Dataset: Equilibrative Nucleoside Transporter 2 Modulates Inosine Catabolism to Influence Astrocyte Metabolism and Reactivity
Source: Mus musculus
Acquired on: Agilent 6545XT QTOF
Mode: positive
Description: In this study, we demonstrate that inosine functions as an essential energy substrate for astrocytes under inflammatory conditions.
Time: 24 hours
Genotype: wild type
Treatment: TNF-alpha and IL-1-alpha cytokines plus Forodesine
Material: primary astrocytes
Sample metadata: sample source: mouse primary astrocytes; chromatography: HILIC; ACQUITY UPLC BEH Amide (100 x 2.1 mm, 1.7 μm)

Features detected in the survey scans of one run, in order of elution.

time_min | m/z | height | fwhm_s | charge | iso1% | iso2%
0.90 | 957.886 | 8.6e2 | 7 | - | - | -
0.90 | 1191.850 | 3.6e2 | 4 | - | - | -
0.91 | 838.907 | 7.2e2 | 8 | - | - | -
0.91 | 1076.866 | 5.5e2 | 7 | - | - | -
0.92 | 246.242 | 9.7e2 | 1 | - | - | -
0.92 | 1072.871 | 5.6e2 | 10 | - | - | -
0.93 | 59.049 | 1.5e3 | 4 | - | - | -
0.93 | 476.304 | 1.3e3 | 2 | - | - | -
0.93 | 520.330 | 9.8e2 | 2 | - | - | -
0.93 | 244.262 | 8.0e2 | 1 | - | - | -
0.93 | 103.075 | 7.9e2 | 3 | - | - | -
0.93 | 502.291 | 7.5e2 | 1 | - | - | -
0.93 | 251.185 | 7.2e2 | 2 | - | - | -
0.93 | 218.210 | 7.2e2 | 2 | - | - | -
0.93 | 289.161 | 7.1e2 | 2 | - | - | -
0.93 | 564.357 | 7.1e2 | 2 | - | - | -
0.93 | 367.131 | 5.5e2 | 3 | - | - | -
0.94 | 349.182 | 6.5e2 | 2 | - | - | -
0.94 | 393.208 | 5.8e2 | 2 | - | - | -
0.94 | 226.179 | 4.4e2 | 2 | - | - | -
0.94 | 344.227 | 1.1e3 | 10 | - | - | -
0.94 | 163.959 | 5.0e2 | 9 | - | - | -
0.94 | 437.192 | 3.3e2 | 4 | - | - | -
0.95 | 305.156 | 9.7e2 | 6 | - | - | -
0.95 | 143.018 | 9.2e2 | 3 | - | - | -
0.95 | 398.240 | 8.6e2 | 4 | - | - | -
0.95 | 101.008 | 8.2e2 | 6 | - | - | -
0.95 | 130.159 | 7.2e2 | 14 | - | - | -
0.95 | 158.996 | 5.5e2 | 4 | - | - | -
0.95 | 83.998 | 3.6e2 | 3 | - | - | -
0.95 | 84.996 | 3.4e2 | 4 | - | - | -
0.95 | 126.021 | 3.4e2 | 2 | - | - | -
0.96 | 179.937 | 5.1e2 | 5 | - | - | -
0.96 | 125.026 | 4.6e2 | 3 | - | - | -
0.96 | 138.910 | 4.6e2 | 8 | - | - | -
0.96 | 724.883 | 2.9e2 | 3 | - | - | -
0.96 | 196.169 | 2.8e2 | 2 | - | - | -
0.97 | 194.117 | 1.2e3 | 12 | - | - | -
0.97 | 327.200 | 7.0e2 | 10 | - | - | -
0.97 | 300.201 | 5.2e2 | 12 | - | - | -
0.97 | 144.015 | 3.7e2 | 5 | - | - | -
0.98 | 141.109 | 9.4e2 | 5 | - | - | -
0.98 | 225.131 | 6.3e2 | 14 | - | - | -
0.98 | 152.070 | 5.9e2 | 11 | - | - | -
0.98 | 492.916 | 3.4e2 | 17 | - | - | -
0.98 | 99.971 | 3.1e2 | 5 | - | - | -
1.01 | 261.130 | 1.4e3 | 9 | - | - | -
1.01 | 104.106 | 6.4e2 | 16 | - | - | -
1.01 | 202.179 | 6.0e2 | 15 | - | - | -
1.01 | 158.165 | 5.3e2 | 15 | - | - | -
1.01 | 134.118 | 3.4e2 | 2 | - | - | -
1.01 | 165.054 | 2.5e2 | 3 | - | - | -
1.02 | 146.164 | 7.1e2 | 11 | - | - | -
1.02 | 89.107 | 3.5e2 | 4 | - | - | -
1.03 | 215.223 | 1.4e3 | 10 | - | - | -
1.03 | 203.222 | 9.1e2 | 10 | - | - | -
1.03 | 435.314 | 3.1e2 | 2 | - | - | -
1.04 | 112.112 | 3.5e2 | 4 | - | - | -
1.04 | 129.138 | 7.5e2 | 9 | - | - | -
1.04 | 474.266 | 5.9e2 | 16 | - | - | -
1.04 | 728.878 | 4.1e2 | 20 | - | - | -
1.04 | 99.044 | 3.6e2 | 4 | - | - | -
1.05 | 177.112 | 4.7e2 | 10 | - | - | -
1.05 | 97.065 | 3.7e2 | 3 | - | - | -
1.05 | 367.131 | 3.3e2 | 4 | - | - | -
1.05 | 368.015 | 3.2e2 | 9 | - | - | -
1.06 | 95.060 | 4.1e2 | 12 | - | - | -
1.06 | 168.011 | 3.2e2 | 3 | - | - | -
1.07 | 157.096 | 1.2e3 | 7 | - | - | -
1.07 | 222.112 | 5.1e2 | 14 | - | - | -
1.07 | 96.068 | 3.5e2 | 6 | - | - | -
1.07 | 134.118 | 3.1e2 | 3 | - | - | -
1.08 | 196.126 | 2.9e2 | 2 | - | - | -
1.09 | 165.054 | 3.0e2 | 3 | - | - | -
1.09 | 109.076 | 3.8e2 | 9 | - | - | -
1.09 | 347.036 | 3.6e2 | 7 | - | - | -
1.10 | 316.987 | 5.7e2 | 12 | - | - | -
1.10 | 118.013 | 3.9e2 | 4 | - | - | -
1.10 | 387.193 | 3.0e2 | 4 | - | - | -
1.11 | 182.029 | 4.0e2 | 4 | - | - | -
1.11 | 226.180 | 3.2e2 | 4 | - | - | -
1.11 | 417.216 | 2.9e2 | 8 | - | - | -
1.12 | 118.978 | 3.3e2 | 5 | - | - | -
1.12 | 402.070 | 2.8e2 | 3 | - | - | -
1.13 | 227.223 | 1.3e3 | 13 | - | - | -
1.13 | 227.176 | 5.6e2 | 8 | - | - | -
1.13 | 147.988 | 4.0e2 | 5 | - | - | -
1.14 | 386.083 | 6.8e2 | 11 | - | - | -
1.14 | 366.000 | 6.0e2 | 9 | - | - | -
1.14 | 348.032 | 3.8e2 | 2 | - | - | -
1.14 | 143.082 | 4.3e2 | 10 | - | - | -
1.15 | 255.181 | 6.0e2 | 6 | - | - | -
1.15 | 251.981 | 4.1e2 | 9 | - | - | -
1.18 | 228.195 | 6.1e2 | 23 | - | - | -
1.18 | 387.193 | 3.5e2 | 5 | - | - | -
1.19 | 105.954 | 4.7e2 | 18 | - | - | -
1.19 | 399.346 | 5.4e2 | 9 | - | - | -
1.19 | 391.283 | 5.3e2 | 31 | - | - | -
1.19 | 425.361 | 3.9e2 | 8 | - | - | -
1.20 | 111.080 | 1.0e3 | 6 | - | - | -
